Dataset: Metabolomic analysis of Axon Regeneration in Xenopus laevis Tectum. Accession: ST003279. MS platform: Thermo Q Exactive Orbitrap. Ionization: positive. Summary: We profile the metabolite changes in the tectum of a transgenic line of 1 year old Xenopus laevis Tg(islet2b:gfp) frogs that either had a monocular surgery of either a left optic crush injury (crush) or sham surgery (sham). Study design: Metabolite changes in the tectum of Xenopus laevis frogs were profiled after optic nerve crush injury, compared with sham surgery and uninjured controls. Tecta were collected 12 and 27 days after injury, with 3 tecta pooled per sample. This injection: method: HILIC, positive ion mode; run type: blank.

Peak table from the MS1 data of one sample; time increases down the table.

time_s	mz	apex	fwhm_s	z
44	366.290	1.2e5	4	1
44	372.257	1.2e5	4	-
44	132.003	1.2e5	4	-
44	708.486	1.1e5	4	1
44	685.389	1.1e5	4	-
44	158.153	1.1e5	4	-
44	114.128	1.1e5	4	-
44	483.246	1.1e5	4	1
44	251.184	1.1e5	4	-
44	520.330	1.1e5	4	-
44	338.259	1.1e5	4	1
44	160.132	1.1e5	4	-
44	91.054	1.1e5	4	-
44	172.169	1.0e5	4	-
44	228.231	1.0e5	4	-
44	285.328	1.0e5	7	1
44	122.096	1.0e5	4	-
44	208.117	1.0e5	4	-
44	254.283	1.0e5	4	-
44	285.327	1.0e5	5	1
44	568.340	1.0e5	4	-
44	239.148	9.8e4	4	-
44	186.184	9.7e4	4	-
44	121.974	9.6e4	5	-
44	155.144	9.5e4	4	-
44	615.324	9.5e4	4	1
44	374.340	9.4e4	4	1
44	571.298	9.4e4	4	1
44	90.977	9.3e4	4	-
44	472.361	9.3e4	4	1
44	129.138	9.3e4	4	-
44	255.155	9.2e4	6	-
44	200.200	9.0e4	4	-
44	742.447	8.9e4	4	1
44	280.299	8.9e4	4	-
44	581.363	8.9e4	4	1
44	165.138	8.7e4	4	-
44	312.361	8.6e4	4	-
44	150.127	8.4e4	5	-
44	285.289	8.3e4	4	-
44	497.233	8.3e4	4	-
44	144.138	8.1e4	4	-
44	387.085	8.0e4	4	-
44	506.322	7.9e4	5	-
44	169.169	7.9e4	4	-
44	258.278	7.7e4	4	-
44	155.154	7.6e4	4	-
44	146.018	7.6e4	4	-
44	116.143	7.6e4	5	-
44	272.293	7.6e4	4	-
44	729.415	7.4e4	4	-
44	342.335	7.4e4	4	-
44	296.242	7.4e4	4	-
44	405.259	7.4e4	4	-
44	301.074	7.4e4	6	-
44	656.391	7.2e4	4	1
44	94.065	6.9e4	4	-
44	524.314	6.7e4	4	-
44	242.247	6.7e4	4	-
44	625.389	6.6e4	4	1
44	299.305	6.5e4	4	-
44	659.350	6.5e4	4	1
44	271.273	6.4e4	4	-
44	222.169	6.3e4	4	-
44	336.273	6.3e4	4	-
44	499.220	6.3e4	4	-
44	71.082	6.2e4	4	-
44	136.111	6.2e4	9	-
44	495.088	6.2e4	5	-
44	188.164	6.2e4	5	-
44	516.387	6.1e4	5	-
44	214.216	6.0e4	4	-
44	763.376	6.0e4	3	-
44	240.966	5.9e4	5	-
44	276.268	5.9e4	4	-
44	465.259	5.8e4	4	-
44	400.304	5.8e4	4	-
44	108.081	5.8e4	5	-
44	786.473	5.6e4	4	1
44	120.080	5.5e4	8	-
44	183.148	5.4e4	5	-
44	195.148	5.3e4	4	-
44	405.051	5.3e4	4	-
44	172.979	5.3e4	4	-
44	416.283	5.2e4	5	-
44	428.335	5.1e4	5	-
44	141.102	5.1e4	4	-
44	434.265	5.1e4	4	-
44	550.348	5.0e4	6	-
44	97.076	5.0e4	4	-
44	277.076	5.0e4	5	-
44	117.102	5.0e4	4	-
44	479.093	4.9e4	4	-
44	752.512	4.9e4	4	-
44	425.285	4.8e4	4	-
44	174.148	4.8e4	7	-
44	340.356	4.8e4	4	-
44	172.132	4.8e4	5	-
44	173.078	4.8e4	4	-
44	462.296	4.6e4	5	-
44	101.107	4.6e4	4	-
44	134.096	4.6e4	5	-
44	89.116	4.5e4	5	-
44	439.220	4.5e4	4	-
44	140.068	4.4e4	4	-
49	217.104	2.6e5	3	-
49	88.112	2.3e5	3	-
49	111.091	2.2e5	3	1
49	118.122	2.2e5	3	-
49	132.101	2.1e5	3	-
49	273.166	2.1e5	3	-
49	102.128	2.1e5	3	-
49	116.107	1.4e5	3	-
49	296.293	1.4e5	3	-
49	123.079	1.4e5	3	-
49	153.138	1.4e5	3	1
49	203.174	1.3e5	3	-
49	597.336	1.1e5	3	1
49	195.122	1.1e5	3	-
49	631.297	9.8e4	3	-
49	119.118	9.7e4	3	-
49	553.311	9.6e4	3	-
49	587.271	9.2e4	3	1
49	239.148	9.1e4	3	-
49	144.981	8.6e4	6	-
49	641.362	8.0e4	3	-
49	251.184	7.6e4	3	-
49	158.153	7.4e4	3	-
49	291.215	7.2e4	6	-
49	160.132	7.1e4	4	-
49	277.103	7.0e4	3	-
49	114.127	7.0e4	3	-
49	127.123	6.9e4	3	-
49	675.323	6.9e4	3	-
49	543.246	6.5e4	3	-
49	108.081	6.3e4	4	-
49	254.283	6.1e4	4	-
49	685.389	5.9e4	3	-
49	186.184	5.6e4	4	-
49	509.285	5.4e4	3	-
49	283.174	4.9e4	3	-
49	155.144	4.7e4	4	-
49	233.077	4.7e4	6	-
49	280.298	4.6e4	3	-
49	719.349	4.5e4	3	-
51	74.097	3.1e5	5	-
52	87.100	2.7e5	3	-
52	95.060	2.1e5	3	-
52	103.095	1.7e5	3	-
52	100.112	1.5e5	3	-
52	118.086	1.3e5	7	-
52	94.065	9.9e4	3	-
52	104.108	9.9e4	2	-
52	90.977	7.3e4	4	-
52	97.076	6.1e4	3	-
52	89.116	6.1e4	4	-
52	101.107	6.0e4	3	-
52	81.045	8.4e4	3	-
53	388.252	3.5e5	9	1
53	432.278	2.9e5	9	-
53	476.304	2.0e5	9	1
53	532.382	1.7e5	10	-
53	610.369	1.7e5	9	-
53	620.434	1.6e5	9	-
53	499.394	1.5e5	9	-
53	79.990	1.3e5	3	-
53	552.481	9.8e4	9	1
53	494.439	8.7e4	9	1
53	698.421	8.1e4	9	-
53	564.356	6.6e4	10	-
53	610.522	5.9e4	9	1
53	577.411	5.9e4	10	-
53	708.486	5.7e4	9	1
53	568.340	4.9e4	10	-
54	557.436	1.3e5	9	1
54	481.260	9.1e4	9	-
54	615.324	4.6e4	9	1
56	344.226	3.9e5	9	-
56	300.200	3.1e5	9	1
56	352.181	2.3e5	6	-
56	256.174	2.2e5	6	-
56	182.190	1.1e5	6	1
56	284.206	1.0e5	6	-
56	436.397	9.3e4	10	1
56	328.231	8.9e4	6	-
56	251.184	7.8e4	6	-
56	284.318	6.8e4	6	-
56	464.429	6.8e4	17	1
56	284.343	5.2e4	9	-
56	353.144	3.0e5	9	1
56	349.182	2.2e5	9	1
56	393.207	2.0e5	9	1
56	437.234	1.6e5	9	1
56	520.330	1.0e5	9	1
56	493.311	8.2e4	9	-
56	527.272	6.8e4	10	1
56	537.337	6.3e4	9	-
56	433.282	5.6e4	9	-
56	571.298	5.4e4	10	1
56	581.363	5.1e4	9	1
56	525.286	4.5e4	9	-
56	742.447	4.4e4	9	-
57	277.113	1.7e5	9	1
57	409.181	8.5e4	5	-
57	331.207	7.8e4	6	-
57	321.129	7.5e4	6	1
57	497.233	4.9e4	6	-
57	155.144	4.5e4	6	-
57	146.980	4.5e4	7	-
57	685.389	4.4e4	6	-
59	305.156	2.9e5	9	-
59	228.268	2.4e5	6	-
59	217.104	2.3e5	7	1
59	346.309	2.3e5	5	-
59	261.130	2.2e5	6	1
59	118.086	2.2e5	6	-
59	141.138	2.0e5	6	1
59	273.166	1.8e5	6	-
59	326.376	1.6e5	6	1
59	280.095	1.6e5	7	-
59	318.278	1.5e5	5	1
59	320.288	1.5e5	6	-
59	118.122	1.4e5	5	-
59	132.101	1.4e5	6	-
59	130.159	1.4e5	6	-
59	242.283	1.2e5	9	1
59	337.145	1.1e5	6	-
59	296.293	1.1e5	5	1
59	153.138	1.1e5	5	-
59	270.278	1.0e5	6	1
59	313.320	1.0e5	6	-
59	312.288	9.7e4	5	-
59	365.155	9.6e4	6	1
59	366.290	9.5e4	9	-
59	348.324	9.2e4	6	1
59	314.304	9.2e4	6	-
59	144.982	9.1e4	5	-
59	203.174	8.9e4	7	-
59	116.107	8.4e4	6	-
59	313.197	8.0e4	9	-
59	338.259	7.9e4	6	-
59	368.423	7.6e4	9	1
59	441.353	7.4e4	10	-
59	119.118	7.2e4	7	-
59	453.207	7.2e4	6	-
59	587.272	6.9e4	6	-
59	258.278	6.8e4	6	-
59	279.083	6.4e4	7	1
59	91.054	6.4e4	6	-
59	320.293	6.4e4	7	-
59	641.363	5.9e4	6	-
59	371.090	5.8e4	11	-
59	277.104	5.7e4	7	-
59	330.314	5.4e4	6	1
59	675.324	5.2e4	6	-
59	114.127	5.2e4	5	-
59	449.285	5.2e4	6	1
59	160.133	4.8e4	7	-
59	302.283	4.8e4	6	1
59	374.340	4.7e4	7	-
59	158.153	4.5e4	8	-
60	79.990	2.5e5	5	-
60	87.100	2.3e5	4	-
60	69.045	1.9e5	4	-
60	100.112	1.6e5	4	-
60	95.060	1.5e5	4	-
60	81.045	1.5e5	4	-
60	102.128	1.2e5	5	-
60	103.095	1.2e5	4	-
60	208.117	1.1e5	6	-
60	123.079	8.9e4	4	-
60	94.065	7.3e4	5	-
60	97.076	7.1e4	4	-
60	285.327	5.4e4	11	1
60	101.107	5.3e4	6	-
64	277.113	3.9e5	3	1
64	132.101	3.9e5	3	-
64	326.376	3.8e5	3	1
64	318.277	3.4e5	3	1
64	130.159	3.3e5	3	1
64	393.207	3.2e5	3	1
64	432.278	3.1e5	5	1
64	532.382	3.1e5	4	1
64	576.408	3.1e5	4	1
64	242.283	3.1e5	3	1
64	79.990	3.0e5	3	-
64	111.091	3.0e5	3	-
64	153.138	3.0e5	3	-
64	610.368	2.9e5	3	1
64	566.343	2.8e5	4	1
64	116.107	2.7e5	3	-
64	365.155	2.7e5	3	-
64	296.293	2.6e5	3	1
64	270.278	2.5e5	3	1
64	312.288	2.5e5	3	1
64	620.433	2.4e5	3	1
64	196.205	2.4e5	3	1
64	313.319	2.3e5	3	1
64	337.145	2.3e5	3	1
64	285.329	2.3e5	3	1
64	597.337	2.3e5	3	1
64	488.355	2.2e5	3	1
64	409.181	2.2e5	3	-
64	144.981	2.2e5	3	-
64	203.174	2.2e5	3	-
64	654.395	2.1e5	4	1
64	331.207	2.1e5	3	1
64	366.290	2.1e5	3	1
64	493.311	2.1e5	3	1
64	476.304	2.0e5	6	1
64	522.317	2.0e5	3	1
64	499.394	2.0e5	3	1
64	553.311	2.0e5	3	1
64	631.298	2.0e5	3	1
64	437.233	2.0e5	3	1
64	348.324	2.0e5	3	1
64	314.304	2.0e5	3	1
64	321.129	1.9e5	3	-
64	119.118	1.9e5	3	-
64	100.112	1.9e5	3	-
64	368.423	1.8e5	3	1
64	182.189	1.8e5	3	-
64	453.207	1.7e5	3	-
64	338.259	1.7e5	3	1
64	91.054	1.7e5	3	-
64	195.122	1.7e5	3	-
64	587.272	1.6e5	3	1
64	641.363	1.6e5	3	1
64	313.197	1.6e5	3	1
64	127.123	1.6e5	3	-
64	251.184	1.6e5	3	-
64	208.117	1.6e5	3	-
64	664.459	1.6e5	3	1
64	270.314	1.6e5	3	1
64	527.272	1.5e5	3	1
64	271.273	1.5e5	3	1
64	277.104	1.5e5	3	-
64	537.337	1.5e5	3	1
64	698.421	1.5e5	4	1
64	441.353	1.5e5	3	1
64	330.314	1.5e5	3	-
64	258.278	1.5e5	3	-
64	302.283	1.5e5	3	-
64	212.148	1.5e5	3	-
64	285.289	1.4e5	3	1
64	444.329	1.4e5	3	1
64	129.138	1.4e5	3	-
64	299.304	1.3e5	3	1
64	675.323	1.3e5	3	1
64	449.285	1.3e5	3	1
64	158.153	1.3e5	3	-
64	324.149	1.3e5	5	-
64	509.285	1.3e5	3	1
64	114.127	1.3e5	3	-
64	371.090	1.3e5	3	-
64	172.169	1.2e5	3	-
64	483.246	1.2e5	3	1
64	497.233	1.2e5	3	-
64	195.148	1.2e5	3	-
64	228.231	1.2e5	3	-
64	160.132	1.2e5	3	-
64	312.361	1.2e5	3	1
64	374.340	1.2e5	3	1
64	254.283	1.2e5	3	-
64	328.231	1.2e5	4	-
64	478.290	1.1e5	3	1
64	69.045	1.1e5	3	-
64	481.259	1.1e5	3	1
64	186.184	1.1e5	3	-
64	239.148	1.1e5	3	-
64	543.246	1.1e5	3	-
64	155.144	1.1e5	3	-
64	122.096	1.1e5	3	-
64	571.298	1.1e5	3	1
64	520.330	1.0e5	6	1
64	215.124	1.0e5	3	-
64	685.389	9.9e4	3	1
64	494.439	9.9e4	4	-
64	581.363	9.9e4	3	1
64	625.389	9.8e4	3	1
64	200.200	9.8e4	3	-
64	719.350	9.7e4	3	-
64	272.293	9.7e4	3	-
64	708.486	9.4e4	3	1
64	552.480	9.4e4	3	1
64	742.446	9.3e4	3	1
64	615.324	9.1e4	3	1
64	557.436	9.1e4	5	1
64	280.298	9.0e4	3	-
64	342.335	8.5e4	3	-
64	214.215	8.3e4	3	-
64	188.164	8.2e4	3	-
64	144.138	8.1e4	3	-
64	155.153	8.1e4	3	-
64	121.974	8.0e4	3	-
64	165.138	7.9e4	3	-
64	146.980	7.9e4	3	-
64	169.169	7.5e4	3	-
64	308.242	7.4e4	5	-
64	242.247	7.4e4	3	-
